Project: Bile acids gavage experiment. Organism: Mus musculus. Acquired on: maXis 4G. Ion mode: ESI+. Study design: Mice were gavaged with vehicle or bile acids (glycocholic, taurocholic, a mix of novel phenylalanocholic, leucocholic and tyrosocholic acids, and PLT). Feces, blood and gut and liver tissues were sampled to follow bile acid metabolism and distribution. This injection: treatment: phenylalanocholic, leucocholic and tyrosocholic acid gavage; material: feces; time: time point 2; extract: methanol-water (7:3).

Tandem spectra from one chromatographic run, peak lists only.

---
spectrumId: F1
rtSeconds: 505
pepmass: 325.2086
msms:
  - [81.076, 83]
  - [85.105, 58]
  - [95.090, 105]
  - [107.090, 94]
  - [133.100, 69]
  - [135.114, 43]
  - [185.216, 65]
  - [186.224, 1000]
  - [187.229, 125]

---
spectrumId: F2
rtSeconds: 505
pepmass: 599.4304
msms:
  - [91.058, 57]
  - [99.085, 59]
  - [135.006, 49]
  - [135.117, 49]
  - [137.098, 58]
  - [149.100, 56]
  - [155.115, 72]
  - [159.125, 73]
  - [162.099, 51]
  - [173.079, 50]
  - [183.116, 57]
  - [190.086, 53]
  - [193.163, 59]
  - [198.096, 49]
  - [209.084, 51]
  - [216.988, 47]
  - [220.931, 49]
  - [231.167, 81]
  - [267.235, 59]
  - [283.180, 47]
  - [286.129, 47]
  - [319.191, 422]
  - [325.206, 119]
  - [333.243, 55]
  - [337.202, 1000]
  - [338.076, 54]
  - [338.208, 108]
  - [339.203, 54]
  - [352.246, 57]
  - [355.216, 129]
  - [383.232, 71]
  - [391.190, 53]
  - [488.340, 46]
  - [565.370, 73]
  - [583.350, 49]
  - [597.338, 79]

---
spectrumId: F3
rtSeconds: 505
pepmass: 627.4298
msms:
  - [52.965, 52]
  - [109.102, 46]
  - [117.093, 57]
  - [118.082, 54]
  - [118.099, 49]
  - [124.053, 54]
  - [135.078, 55]
  - [145.126, 50]
  - [158.962, 58]
  - [181.088, 43]
  - [187.113, 49]
  - [209.109, 45]
  - [221.116, 47]
  - [252.230, 49]
  - [269.028, 43]
  - [293.162, 48]
  - [313.290, 47]
  - [315.137, 60]
  - [315.233, 49]
  - [325.124, 44]
  - [325.210, 1000]
  - [326.213, 143]
  - [331.215, 57]
  - [335.208, 45]
  - [337.206, 58]
  - [341.155, 47]
  - [347.185, 52]
  - [349.209, 121]
  - [375.287, 48]
  - [387.208, 45]
  - [515.194, 63]
  - [625.305, 70]

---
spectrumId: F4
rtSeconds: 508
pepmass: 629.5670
msms:
  - [95.092, 115]
  - [97.068, 62]
  - [97.103, 61]
  - [107.091, 65]
  - [109.108, 184]
  - [111.118, 69]
  - [121.103, 104]
  - [125.098, 80]
  - [135.120, 170]
  - [137.135, 123]
  - [139.112, 68]
  - [149.131, 205]
  - [150.133, 54]
  - [157.127, 60]
  - [163.150, 150]
  - [167.143, 54]
  - [167.177, 44]
  - [172.142, 56]
  - [177.164, 197]
  - [181.162, 84]
  - [191.175, 109]
  - [195.173, 83]
  - [199.169, 63]
  - [210.191, 63]
  - [213.182, 55]
  - [223.246, 44]
  - [241.216, 63]
  - [247.240, 991]
  - [248.244, 203]
  - [265.250, 890]
  - [266.257, 185]
  - [297.277, 1000]
  - [298.277, 335]
  - [325.208, 94]
  - [337.203, 153]
  - [349.214, 62]

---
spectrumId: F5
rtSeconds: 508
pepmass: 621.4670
msms:
  - [89.067, 21]
  - [95.095, 23]
  - [103.077, 26]
  - [110.079, 18]
  - [177.128, 20]
  - [190.016, 20]
  - [194.084, 23]
  - [200.928, 26]
  - [205.142, 18]
  - [219.177, 18]
  - [227.032, 18]
  - [231.222, 19]
  - [246.072, 18]
  - [263.158, 20]
  - [289.928, 20]
  - [290.924, 18]
  - [305.135, 19]
  - [307.224, 116]
  - [309.171, 21]
  - [309.234, 28]
  - [310.169, 31]
  - [311.148, 19]
  - [315.176, 19]
  - [319.096, 20]
  - [337.233, 360]
  - [338.234, 119]
  - [339.237, 41]
  - [394.971, 22]
  - [475.989, 28]
  - [477.996, 20]
  - [478.980, 24]
  - [482.294, 25]
  - [493.999, 18]
  - [540.005, 58]
  - [619.414, 21]
  - [621.465, 1000]

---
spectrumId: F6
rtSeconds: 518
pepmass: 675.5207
msms:
  - [82.951, 43]
  - [103.085, 41]
  - [117.097, 41]
  - [129.077, 45]
  - [133.088, 41]
  - [134.092, 37]
  - [139.036, 36]
  - [145.103, 45]
  - [146.987, 32]
  - [147.099, 53]
  - [158.967, 32]
  - [162.123, 34]
  - [177.111, 73]
  - [188.142, 34]
  - [201.166, 51]
  - [205.146, 55]
  - [213.109, 34]
  - [235.148, 50]
  - [236.155, 33]
  - [243.120, 34]
  - [251.128, 34]
  - [257.163, 32]
  - [291.105, 33]
  - [329.192, 41]
  - [333.233, 35]
  - [335.255, 1000]
  - [336.256, 258]
  - [337.131, 39]
  - [337.261, 55]
  - [363.250, 348]
  - [363.285, 92]
  - [430.764, 37]
  - [448.273, 40]
  - [489.304, 35]
  - [575.253, 33]
  - [591.368, 33]

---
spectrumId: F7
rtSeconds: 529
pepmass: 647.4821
msms:
  - [85.069, 33]
  - [89.068, 39]
  - [101.101, 30]
  - [103.074, 39]
  - [109.103, 35]
  - [133.093, 41]
  - [147.103, 65]
  - [175.150, 32]
  - [177.115, 93]
  - [178.114, 69]
  - [183.091, 31]
  - [189.148, 31]
  - [191.129, 65]
  - [250.109, 47]
  - [327.220, 39]
  - [333.237, 181]
  - [334.243, 57]
  - [335.246, 49]
  - [337.234, 1000]
  - [338.238, 183]
  - [339.239, 44]
  - [367.243, 62]
  - [369.216, 51]
  - [376.893, 30]
  - [395.263, 35]
  - [405.235, 31]
  - [461.283, 31]
  - [466.847, 33]
  - [484.894, 31]
  - [604.894, 35]
  - [623.348, 35]
  - [644.449, 32]
  - [645.466, 41]
  - [647.487, 298]

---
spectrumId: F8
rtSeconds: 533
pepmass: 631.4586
msms:
  - [123.040, 53]
  - [147.103, 60]
  - [156.082, 67]
  - [177.110, 62]
  - [183.097, 62]
  - [199.097, 139]
  - [221.182, 69]
  - [230.034, 52]
  - [275.177, 81]
  - [290.250, 59]
  - [305.158, 52]
  - [319.238, 57]
  - [325.206, 60]
  - [327.224, 1000]
  - [328.232, 222]
  - [329.229, 114]
  - [339.137, 52]
  - [431.255, 52]
  - [447.260, 94]
  - [448.794, 59]
  - [487.335, 73]
  - [571.431, 74]
  - [628.414, 64]
  - [629.424, 96]
  - [629.473, 60]
  - [631.456, 142]

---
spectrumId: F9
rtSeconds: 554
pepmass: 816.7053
msms:
  - [89.065, 89]
  - [115.078, 64]
  - [129.095, 97]
  - [133.091, 341]
  - [145.126, 129]
  - [147.105, 79]
  - [159.142, 97]
  - [161.125, 106]
  - [171.121, 63]
  - [177.114, 183]
  - [184.076, 1000]
  - [185.074, 91]
  - [186.124, 178]
  - [187.116, 83]
  - [189.152, 72]
  - [191.127, 170]
  - [192.131, 169]
  - [193.111, 89]
  - [205.147, 205]
  - [207.995, 76]
  - [209.130, 71]
  - [214.136, 62]
  - [215.145, 115]
  - [219.161, 76]
  - [227.125, 83]
  - [227.163, 65]
  - [235.148, 62]
  - [244.162, 88]
  - [247.182, 61]
  - [257.139, 166]
  - [259.168, 91]
  - [284.181, 65]
  - [293.203, 69]
  - [315.203, 61]
  - [461.274, 72]
  - [541.318, 61]

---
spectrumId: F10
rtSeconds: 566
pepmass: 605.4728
msms:
  - [89.066, 56]
  - [177.086, 63]
  - [179.069, 71]
  - [265.171, 67]
  - [307.223, 54]
  - [308.895, 70]
  - [309.110, 236]
  - [321.123, 57]
  - [331.295, 61]
  - [353.268, 71]
  - [382.835, 59]
  - [389.252, 115]
  - [424.869, 54]
  - [469.360, 56]
  - [501.476, 54]
  - [522.832, 57]
  - [603.467, 73]
  - [605.471, 1000]

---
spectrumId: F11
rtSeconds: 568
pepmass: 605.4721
msms:
  - [158.968, 50]
  - [200.958, 63]
  - [240.921, 63]
  - [260.143, 49]
  - [277.130, 58]
  - [307.222, 427]
  - [321.205, 68]
  - [321.243, 332]
  - [322.236, 72]
  - [331.177, 42]
  - [352.935, 75]
  - [353.848, 46]
  - [401.838, 46]
  - [436.952, 42]
  - [603.466, 45]
  - [605.475, 1000]

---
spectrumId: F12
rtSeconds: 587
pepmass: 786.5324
msms:
  - [115.078, 108]
  - [117.094, 248]
  - [133.089, 480]
  - [143.109, 110]
  - [147.105, 349]
  - [159.142, 215]
  - [161.116, 99]
  - [165.105, 114]
  - [177.114, 344]
  - [180.109, 110]
  - [186.122, 362]
  - [191.128, 227]
  - [193.134, 101]
  - [202.119, 96]
  - [205.145, 212]
  - [213.109, 143]
  - [215.144, 167]
  - [223.141, 127]
  - [224.134, 131]
  - [231.144, 96]
  - [233.166, 93]
  - [235.150, 127]
  - [243.811, 101]
  - [244.168, 226]
  - [249.167, 128]
  - [252.165, 98]
  - [266.184, 118]
  - [271.147, 160]
  - [288.194, 115]
  - [373.217, 146]
  - [431.253, 140]
  - [447.286, 108]
  - [459.293, 103]
  - [475.280, 108]
  - [607.364, 107]
  - [786.538, 1000]

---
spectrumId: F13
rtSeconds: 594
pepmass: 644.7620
msms:
  - [89.065, 183]
  - [99.086, 144]
  - [117.095, 534]
  - [133.089, 425]
  - [151.090, 203]
  - [157.125, 131]
  - [158.093, 218]
  - [159.142, 141]
  - [164.922, 310]
  - [172.109, 179]
  - [175.137, 328]
  - [177.113, 273]
  - [178.109, 117]
  - [179.114, 132]
  - [186.128, 283]
  - [191.125, 171]
  - [201.127, 169]
  - [213.107, 138]
  - [232.908, 708]
  - [237.157, 127]
  - [273.183, 120]
  - [279.230, 127]
  - [377.223, 149]
  - [388.238, 185]
  - [389.245, 142]
  - [424.258, 158]
  - [438.302, 162]
  - [447.286, 194]
  - [491.325, 164]
  - [505.316, 161]
  - [507.334, 150]
  - [621.421, 167]
  - [641.362, 162]
  - [641.473, 634]
  - [642.468, 413]
  - [644.764, 1000]

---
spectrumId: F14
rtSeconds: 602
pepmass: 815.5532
msms:
  - [101.100, 353]
  - [103.082, 570]
  - [129.096, 246]
  - [133.089, 532]
  - [147.105, 512]
  - [158.098, 302]
  - [159.146, 240]
  - [175.132, 219]
  - [177.113, 633]
  - [184.077, 660]
  - [186.127, 877]
  - [187.106, 270]
  - [189.152, 309]
  - [191.129, 1000]
  - [201.131, 231]
  - [205.150, 530]
  - [207.151, 244]
  - [208.139, 259]
  - [213.113, 528]
  - [215.149, 658]
  - [217.180, 222]
  - [235.150, 250]
  - [240.147, 224]
  - [243.818, 291]
  - [244.160, 468]
  - [249.148, 251]
  - [267.178, 293]
  - [270.979, 318]
  - [291.214, 309]
  - [302.188, 257]
  - [430.918, 259]
  - [438.286, 251]
  - [447.279, 270]
  - [563.379, 261]
  - [647.253, 219]
  - [813.546, 322]

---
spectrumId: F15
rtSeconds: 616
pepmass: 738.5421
msms:
  - [115.075, 52]
  - [133.091, 77]
  - [135.002, 63]
  - [159.143, 116]
  - [177.110, 57]
  - [178.127, 88]
  - [186.125, 96]
  - [191.132, 83]
  - [199.091, 60]
  - [201.132, 82]
  - [203.165, 79]
  - [205.150, 68]
  - [208.138, 65]
  - [209.125, 124]
  - [213.107, 87]
  - [221.087, 59]
  - [226.955, 86]
  - [233.181, 104]
  - [233.779, 68]
  - [237.148, 54]
  - [238.139, 57]
  - [239.144, 108]
  - [249.815, 59]
  - [257.138, 87]
  - [266.181, 117]
  - [270.983, 135]
  - [276.173, 61]
  - [315.185, 59]
  - [362.924, 69]
  - [375.240, 52]
  - [443.302, 82]
  - [526.337, 71]
  - [534.890, 55]
  - [627.545, 61]
  - [639.402, 60]
  - [738.552, 1000]

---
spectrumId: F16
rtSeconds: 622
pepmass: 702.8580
msms:
  - [99.073, 45]
  - [133.088, 104]
  - [135.008, 46]
  - [147.105, 61]
  - [158.962, 114]
  - [175.135, 59]
  - [177.114, 78]
  - [226.951, 1000]
  - [227.129, 44]
  - [227.958, 76]
  - [230.167, 62]
  - [233.174, 49]
  - [243.020, 42]
  - [255.163, 46]
  - [270.981, 46]
  - [277.057, 46]
  - [307.166, 48]
  - [339.141, 46]
  - [362.921, 176]
  - [369.235, 48]
  - [371.218, 42]
  - [373.215, 42]
  - [389.251, 57]
  - [429.285, 65]
  - [430.925, 91]
  - [445.396, 53]
  - [447.290, 149]
  - [451.042, 48]
  - [497.437, 45]
  - [499.977, 43]
  - [528.432, 42]
  - [547.348, 56]
  - [563.361, 82]
  - [621.425, 54]
  - [635.459, 55]
  - [699.498, 82]

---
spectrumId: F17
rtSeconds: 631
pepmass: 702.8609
msms:
  - [135.008, 52]
  - [147.080, 49]
  - [158.967, 170]
  - [161.020, 128]
  - [174.997, 81]
  - [175.142, 113]
  - [178.113, 63]
  - [186.126, 55]
  - [197.078, 58]
  - [226.951, 1000]
  - [244.168, 52]
  - [291.115, 52]
  - [309.077, 51]
  - [313.192, 89]
  - [335.204, 56]
  - [362.924, 304]
  - [385.263, 49]
  - [388.853, 51]
  - [389.249, 101]
  - [399.059, 55]
  - [401.241, 50]
  - [417.236, 67]
  - [429.328, 65]
  - [430.337, 81]
  - [430.920, 53]
  - [441.119, 52]
  - [447.290, 65]
  - [467.305, 53]
  - [496.837, 65]
  - [503.323, 71]
  - [505.333, 131]
  - [563.371, 58]
  - [585.412, 55]
  - [632.931, 53]
  - [666.462, 68]
  - [679.460, 64]

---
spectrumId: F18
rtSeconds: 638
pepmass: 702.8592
msms:
  - [89.066, 46]
  - [90.981, 56]
  - [103.080, 49]
  - [133.086, 39]
  - [137.059, 48]
  - [151.038, 43]
  - [158.967, 108]
  - [162.048, 88]
  - [209.082, 41]
  - [226.951, 1000]
  - [227.952, 39]
  - [228.951, 41]
  - [255.155, 51]
  - [270.983, 48]
  - [277.068, 42]
  - [322.200, 42]
  - [333.078, 38]
  - [340.170, 41]
  - [358.235, 46]
  - [362.921, 286]
  - [364.937, 43]
  - [372.243, 44]
  - [387.242, 39]
  - [389.247, 94]
  - [405.183, 41]
  - [407.252, 44]
  - [409.268, 38]
  - [430.913, 108]
  - [447.290, 108]
  - [479.325, 39]
  - [487.834, 45]
  - [496.317, 59]
  - [621.360, 61]
  - [679.460, 48]

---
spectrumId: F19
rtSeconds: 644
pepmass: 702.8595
msms:
  - [115.079, 75]
  - [158.963, 69]
  - [159.042, 57]
  - [163.117, 45]
  - [164.083, 46]
  - [169.091, 53]
  - [176.137, 59]
  - [180.064, 49]
  - [181.119, 52]
  - [186.133, 57]
  - [199.105, 44]
  - [215.175, 50]
  - [226.953, 1000]
  - [230.980, 56]
  - [233.179, 55]
  - [239.086, 49]
  - [251.158, 47]
  - [253.981, 44]
  - [256.907, 65]
  - [257.130, 58]
  - [292.212, 49]
  - [294.936, 109]
  - [299.041, 49]
  - [343.201, 52]
  - [359.141, 49]
  - [362.925, 72]
  - [389.253, 72]
  - [405.229, 57]
  - [409.273, 59]
  - [417.243, 66]
  - [430.908, 46]
  - [447.293, 185]
  - [534.878, 65]
  - [563.373, 56]
  - [672.450, 64]
  - [679.448, 53]

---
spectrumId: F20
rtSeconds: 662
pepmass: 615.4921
msms:
  - [123.037, 41]
  - [125.027, 46]
  - [139.039, 59]
  - [158.968, 86]
  - [172.044, 45]
  - [218.924, 107]
  - [223.063, 39]
  - [231.055, 43]
  - [253.106, 54]
  - [255.119, 46]
  - [276.926, 39]
  - [300.879, 43]
  - [343.222, 43]
  - [423.238, 47]
  - [517.405, 41]
  - [557.429, 40]
  - [612.440, 46]
  - [613.308, 58]
  - [613.483, 160]
  - [615.491, 1000]

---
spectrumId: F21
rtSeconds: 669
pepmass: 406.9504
msms:
  - [134.026, 79]
  - [135.007, 1000]
  - [136.007, 72]
  - [137.061, 60]
  - [165.049, 58]
  - [179.067, 66]
  - [179.103, 65]
  - [203.092, 56]
  - [205.043, 164]
  - [233.118, 110]
  - [237.108, 141]
  - [251.128, 109]
  - [289.137, 62]
  - [318.248, 66]
  - [340.227, 54]
  - [360.284, 71]
  - [363.212, 63]
  - [405.120, 58]
  - [405.187, 60]
  - [405.251, 56]
  - [405.287, 61]

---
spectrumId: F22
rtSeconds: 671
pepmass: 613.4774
msms:
  - [123.044, 39]
  - [134.022, 15]
  - [135.007, 52]
  - [138.142, 15]
  - [139.036, 16]
  - [158.966, 21]
  - [179.075, 22]
  - [181.083, 49]
  - [193.081, 23]
  - [194.001, 14]
  - [195.098, 27]
  - [207.135, 16]
  - [217.072, 17]
  - [226.956, 20]
  - [236.139, 18]
  - [252.123, 17]
  - [270.975, 51]
  - [293.167, 16]
  - [295.154, 17]
  - [309.321, 16]
  - [311.142, 27]
  - [311.299, 28]
  - [322.282, 17]
  - [333.239, 25]
  - [338.196, 16]
  - [339.143, 14]
  - [344.230, 15]
  - [353.154, 14]
  - [354.195, 15]
  - [427.323, 15]
  - [443.344, 16]
  - [610.416, 14]
  - [613.480, 1000]

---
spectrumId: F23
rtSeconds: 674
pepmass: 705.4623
msms:
  - [111.120, 43]
  - [118.095, 37]
  - [131.107, 51]
  - [156.992, 47]
  - [158.969, 71]
  - [159.132, 48]
  - [162.042, 40]
  - [162.997, 57]
  - [197.078, 72]
  - [198.079, 40]
  - [211.097, 49]
  - [213.052, 39]
  - [213.113, 41]
  - [226.951, 525]
  - [255.156, 51]
  - [259.056, 34]
  - [277.179, 44]
  - [294.940, 61]
  - [300.994, 35]
  - [321.154, 42]
  - [354.181, 37]
  - [362.924, 56]
  - [380.742, 35]
  - [401.280, 39]
  - [415.326, 49]
  - [433.021, 46]
  - [438.792, 52]
  - [589.223, 48]
  - [621.209, 35]
  - [635.378, 38]
  - [636.357, 37]
  - [637.480, 1000]
  - [638.381, 36]
  - [638.488, 367]
  - [639.475, 107]
  - [703.566, 61]

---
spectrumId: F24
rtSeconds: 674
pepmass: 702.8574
msms:
  - [89.066, 52]
  - [90.982, 65]
  - [126.035, 47]
  - [134.992, 46]
  - [147.080, 77]
  - [173.117, 47]
  - [177.112, 52]
  - [226.951, 648]
  - [237.114, 76]
  - [261.070, 73]
  - [271.141, 53]
  - [298.969, 56]
  - [301.200, 54]
  - [337.272, 65]
  - [339.143, 48]
  - [343.244, 58]
  - [362.924, 140]
  - [373.157, 47]
  - [408.772, 69]
  - [430.918, 56]
  - [438.296, 47]
  - [455.230, 60]
  - [542.419, 74]
  - [621.445, 62]
  - [637.308, 52]
  - [637.482, 1000]
  - [638.311, 47]
  - [638.488, 251]
  - [641.472, 55]

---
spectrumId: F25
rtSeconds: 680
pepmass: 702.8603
msms:
  - [89.065, 46]
  - [121.068, 49]
  - [133.032, 50]
  - [158.968, 122]
  - [162.063, 68]
  - [191.031, 50]
  - [195.101, 47]
  - [221.116, 46]
  - [226.954, 1000]
  - [227.955, 47]
  - [229.050, 67]
  - [230.992, 46]
  - [279.089, 52]
  - [298.024, 65]
  - [298.900, 51]
  - [301.166, 45]
  - [333.114, 58]
  - [337.121, 57]
  - [341.151, 47]
  - [349.026, 53]
  - [362.925, 140]
  - [421.131, 46]
  - [447.295, 57]
  - [503.376, 47]
  - [569.392, 140]
  - [570.389, 69]
  - [637.467, 64]
  - [644.550, 44]
  - [645.376, 133]

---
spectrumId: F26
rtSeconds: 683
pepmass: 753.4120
msms:
  - [87.050, 60]
  - [115.077, 58]
  - [118.084, 57]
  - [139.071, 57]
  - [177.114, 71]
  - [186.130, 61]
  - [226.948, 140]
  - [227.122, 98]
  - [237.165, 62]
  - [293.124, 67]
  - [294.930, 71]
  - [295.146, 136]
  - [334.203, 70]
  - [349.273, 68]
  - [357.232, 66]
  - [361.159, 57]
  - [362.919, 142]
  - [383.204, 64]
  - [392.957, 66]
  - [409.214, 72]
  - [462.265, 59]
  - [515.385, 77]
  - [624.390, 66]
  - [652.421, 65]
  - [679.430, 57]
  - [688.953, 64]
  - [709.379, 1000]
  - [710.310, 158]
  - [710.378, 537]
  - [711.373, 694]
  - [712.380, 261]
  - [713.387, 120]
  - [751.307, 62]
  - [751.396, 81]
  - [751.537, 66]
  - [753.403, 62]

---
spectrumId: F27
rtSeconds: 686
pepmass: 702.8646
msms:
  - [103.080, 119]
  - [107.050, 62]
  - [135.008, 73]
  - [145.091, 60]
  - [158.968, 209]
  - [161.018, 65]
  - [177.088, 59]
  - [226.951, 1000]
  - [231.062, 60]
  - [241.042, 52]
  - [251.133, 87]
  - [257.141, 76]
  - [267.117, 61]
  - [287.176, 63]
  - [291.240, 53]
  - [315.184, 58]
  - [317.103, 61]
  - [327.214, 57]
  - [333.199, 61]
  - [362.921, 167]
  - [362.951, 58]
  - [371.194, 58]
  - [375.268, 52]
  - [386.258, 79]
  - [403.236, 53]
  - [419.255, 71]
  - [430.912, 171]
  - [431.285, 58]
  - [439.229, 54]
  - [498.917, 63]
  - [501.407, 55]
  - [515.439, 64]
  - [569.372, 66]
  - [627.552, 60]
  - [684.417, 52]
  - [699.561, 56]

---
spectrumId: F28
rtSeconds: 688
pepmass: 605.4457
msms:
  - [90.981, 40]
  - [123.044, 34]
  - [123.122, 46]
  - [147.085, 40]
  - [161.093, 34]
  - [164.085, 35]
  - [179.107, 35]
  - [184.983, 57]
  - [200.954, 57]
  - [213.047, 43]
  - [263.172, 37]
  - [269.075, 38]
  - [325.210, 103]
  - [333.281, 33]
  - [351.230, 33]
  - [447.289, 46]
  - [467.308, 46]
  - [472.233, 38]
  - [602.445, 42]
  - [603.518, 37]
  - [605.454, 1000]

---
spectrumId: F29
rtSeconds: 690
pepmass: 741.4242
msms:
  - [157.129, 85]
  - [163.087, 65]
  - [175.039, 57]
  - [177.117, 66]
  - [211.092, 60]
  - [226.951, 63]
  - [255.120, 55]
  - [267.118, 56]
  - [269.129, 79]
  - [281.145, 58]
  - [287.049, 65]
  - [289.176, 53]
  - [295.153, 115]
  - [306.185, 79]
  - [325.202, 62]
  - [336.929, 113]
  - [337.161, 55]
  - [379.164, 72]
  - [605.452, 1000]
  - [606.457, 707]
  - [607.440, 115]
  - [675.576, 55]
  - [696.530, 71]
  - [739.529, 76]

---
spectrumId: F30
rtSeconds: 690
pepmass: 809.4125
msms:
  - [90.979, 37]
  - [125.133, 37]
  - [158.966, 38]
  - [191.134, 38]
  - [198.118, 33]
  - [199.097, 36]
  - [200.930, 51]
  - [200.957, 35]
  - [208.146, 41]
  - [226.950, 132]
  - [232.124, 38]
  - [304.178, 33]
  - [319.192, 42]
  - [329.205, 34]
  - [332.186, 37]
  - [357.012, 36]
  - [359.167, 33]
  - [361.283, 38]
  - [365.162, 33]
  - [379.107, 34]
  - [397.214, 38]
  - [398.232, 39]
  - [401.168, 33]
  - [411.200, 47]
  - [452.283, 34]
  - [488.329, 40]
  - [539.274, 32]
  - [592.347, 41]
  - [605.451, 1000]
  - [606.452, 169]
  - [607.471, 96]
  - [608.460, 32]
  - [670.402, 35]
  - [741.428, 51]
  - [742.427, 34]
  - [793.114, 32]
